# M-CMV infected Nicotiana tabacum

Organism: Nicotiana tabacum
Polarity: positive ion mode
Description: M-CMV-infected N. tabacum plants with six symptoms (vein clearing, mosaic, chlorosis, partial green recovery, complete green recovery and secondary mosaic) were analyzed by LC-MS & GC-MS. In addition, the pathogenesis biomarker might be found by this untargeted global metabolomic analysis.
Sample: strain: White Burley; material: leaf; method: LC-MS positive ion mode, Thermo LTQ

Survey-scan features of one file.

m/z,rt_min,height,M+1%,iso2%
154.0,0.84,3.3e4,-,-
262.1,0.84,9.0e3,-,-
244.3,0.85,4.9e4,-,-
254.4,0.85,2.3e4,-,-
380.0,0.85,1.9e4,31,-
263.4,0.85,1.3e4,-,-
190.1,0.86,5.1e4,-,-
182.1,0.86,3.3e4,-,-
273.1,0.86,2.5e4,-,-
343.0,0.86,1.7e4,-,-
138.1,0.86,1.7e4,-,-
248.1,0.86,3.0e4,-,-
177.1,0.86,1.3e4,-,-
267.2,0.87,3.1e4,23,-
405.1,0.87,1.1e4,25,-
344.2,0.87,1.0e4,34,-
293.1,0.87,9.3e3,-,-
206.2,0.88,2.9e4,-,-
162.2,0.88,1.8e4,-,-
236.2,0.88,8.9e3,-,-
158.1,0.88,8.7e3,-,-
157.1,0.89,3.2e4,-,-
436.8,0.89,2.6e4,18,9
419.9,0.89,1.1e4,41,-
167.0,0.89,5.0e4,-,-
340.1,0.89,4.3e4,-,-
584.0,0.89,2.7e4,23,8
325.1,0.89,1.5e4,-,-
320.1,0.89,1.5e4,-,-
643.0,0.89,1.1e4,-,-
571.1,0.89,8.8e3,-,-
244.2,0.90,5.1e4,28,-
269.9,0.90,1.8e4,-,-
209.1,0.90,1.3e4,-,-
220.0,0.91,1.5e4,-,-
369.1,0.92,1.4e4,-,-
522.1,0.92,1.4e4,25,-
414.2,0.92,9.9e3,27,-
256.0,0.92,4.0e4,-,-
413.8,0.92,9.3e3,29,-
276.2,0.92,8.9e3,-,-
88.0,0.93,2.6e4,-,-
284.2,0.93,1.9e4,27,-
164.1,0.94,2.4e4,-,-
341.2,0.94,1.8e4,30,-
234.1,0.94,1.4e4,-,-
218.1,0.94,1.4e4,-,-
251.9,0.94,1.3e4,-,-
266.0,0.94,1.1e4,-,-
395.4,0.94,1.5e4,-,-
208.1,0.94,1.1e4,-,-
487.2,0.95,2.8e4,-,-
396.0,0.96,3.1e4,18,7
235.0,0.96,2.6e4,26,-
191.1,0.96,1.5e4,-,-
174.1,0.99,2.2e4,-,-
86.1,0.99,1.6e4,-,-
217.2,1.00,1.8e4,-,-
219.2,1.01,4.7e4,-,-
346.1,1.01,1.7e4,21,-
302.3,1.01,1.0e4,-,-
162.2,1.02,1.3e4,-,-
197.2,1.02,1.2e4,-,-
91.0,1.02,3.1e4,-,-
298.2,1.02,8.7e3,-,-
194.2,1.03,2.9e4,-,-
189.1,1.03,9.9e3,-,-
238.2,1.03,9.0e3,-,-
87.0,1.04,3.0e4,-,-
254.0,1.04,1.1e4,-,-
128.1,1.05,9.6e3,-,-
316.2,1.05,9.6e3,-,-
222.0,1.06,1.8e4,-,-
196.0,1.06,1.3e4,-,-
233.1,1.06,1.0e4,-,-
430.2,1.06,9.6e3,-,-
427.1,1.07,4.2e4,27,6
297.0,1.07,9.6e3,-,-
338.2,1.07,4.7e4,-,-
243.0,1.07,2.8e4,-,-
447.9,1.08,3.4e4,-,-
518.1,1.09,2.1e4,37,-
324.1,1.09,1.2e4,-,-
284.1,1.09,1.1e4,-,-
321.9,1.10,1.2e4,35,-
237.1,1.10,9.9e3,-,-
661.8,1.11,4.3e4,-,-
107.1,1.11,3.6e4,-,-
451.1,1.11,1.9e4,-,-
476.1,1.11,1.3e4,-,-
358.2,1.11,1.2e4,-,-
225.8,1.11,4.0e4,-,-
136.1,1.11,3.8e4,-,-
430.8,1.11,3.3e4,-,-
513.1,1.11,2.1e4,-,-
608.1,1.11,1.9e4,29,-
431.3,1.11,1.9e4,-,-
175.1,1.11,1.8e4,-,-
511.1,1.11,1.6e4,-,-
402.9,1.11,1.5e4,44,-
415.1,1.11,1.4e4,-,-
263.2,1.11,8.8e3,-,-
449.1,1.12,2.0e4,18,-
303.6,1.12,1.9e4,-,-
114.1,1.14,3.7e4,-,-
215.2,1.14,3.4e4,-,-
124.1,1.14,2.7e4,-,-
229.2,1.14,3.1e4,23,-
220.2,1.14,1.4e4,-,-
85.0,1.14,1.3e4,-,-
411.4,1.14,9.3e3,-,-
274.2,1.14,9.1e3,-,-
357.1,1.15,2.3e4,-,-
518.0,1.15,1.7e4,38,-
316.1,1.15,1.1e4,-,-
344.3,1.15,9.4e3,-,-
314.1,1.16,4.5e4,-,-
515.5,1.16,3.9e4,-,-
231.2,1.16,2.1e4,-,-
286.2,1.16,2.0e4,-,-
308.1,1.16,9.0e3,-,-
423.1,1.16,5.2e4,17,11
589.2,1.16,3.0e4,36,-
363.0,1.16,2.8e4,-,-
591.1,1.17,2.0e4,-,-
638.3,1.17,1.8e4,-,-
589.7,1.17,1.2e4,-,-
208.1,1.17,9.8e3,-,-
246.0,1.18,1.0e4,-,-
235.8,1.19,2.3e4,-,-
360.4,1.19,1.0e4,-,-
195.9,1.19,1.5e4,-,-
515.4,1.21,3.2e4,-,-
80.2,1.21,1.2e4,-,-
247.0,1.21,1.2e4,-,-
354.9,1.22,2.1e4,-,-
441.1,1.23,4.4e4,21,13
236.1,1.23,1.7e4,-,-
600.1,1.23,8.9e3,-,-
238.4,1.23,8.7e3,-,-
323.6,1.24,3.7e4,-,-
314.1,1.24,2.5e4,32,-
440.2,1.24,2.4e4,-,-
110.4,1.24,1.5e4,-,-
144.1,1.25,3.8e4,-,-
436.1,1.25,1.3e4,-,-
138.2,1.26,2.4e4,-,-
224.2,1.26,1.7e4,-,-
213.0,1.26,1.5e4,-,-
406.9,1.26,1.5e4,-,-
172.1,1.26,5.2e4,-,-
292.3,1.26,2.6e4,21,15
401.7,1.26,2.0e4,-,-
352.3,1.26,1.7e4,-,-
225.1,1.26,1.3e4,-,-
173.1,1.26,1.3e4,-,-
190.2,1.26,1.2e4,-,-
230.2,1.26,1.2e4,-,-
354.3,1.26,1.0e4,-,-
364.0,1.26,8.9e3,-,-
215.0,1.27,4.6e4,-,-
316.1,1.28,5.0e4,16,-
111.0,1.28,1.7e4,-,-
227.1,1.29,1.4e4,-,-
344.2,1.30,2.3e4,-,-
360.3,1.30,9.7e3,-,-
309.8,1.30,9.2e3,-,-
263.2,1.30,8.7e3,-,-
338.9,1.31,1.8e4,-,-
482.2,1.31,1.0e4,-,-
439.1,1.32,5.1e4,-,-
233.9,1.32,4.7e4,24,-
107.0,1.32,2.6e4,-,-
267.0,1.32,2.5e4,-,-
321.1,1.32,2.4e4,-,-
366.2,1.32,1.8e4,-,-
266.2,1.32,1.6e4,-,-
320.3,1.32,1.6e4,-,-
233.2,1.32,1.4e4,-,-
245.1,1.32,1.1e4,-,-
256.2,1.32,4.7e4,18,-
206.1,1.32,1.9e4,-,-
147.1,1.33,3.3e4,-,-
129.1,1.33,1.5e4,-,-
288.1,1.33,1.4e4,-,-
221.2,1.33,1.4e4,-,-
175.1,1.33,1.3e4,-,-
289.1,1.33,9.7e3,-,-
306.2,1.33,8.6e3,-,-
611.2,1.33,8.6e3,-,-
212.2,1.34,2.6e4,-,-
341.1,1.34,1.6e4,-,-
413.3,1.34,1.4e4,-,-
274.2,1.34,1.2e4,-,-
214.3,1.34,1.0e4,-,-
251.2,1.34,9.8e3,-,-
312.3,1.35,2.1e4,29,-
249.2,1.35,2.0e4,-,-
348.2,1.35,1.3e4,-,-
459.4,1.35,9.4e3,46,-
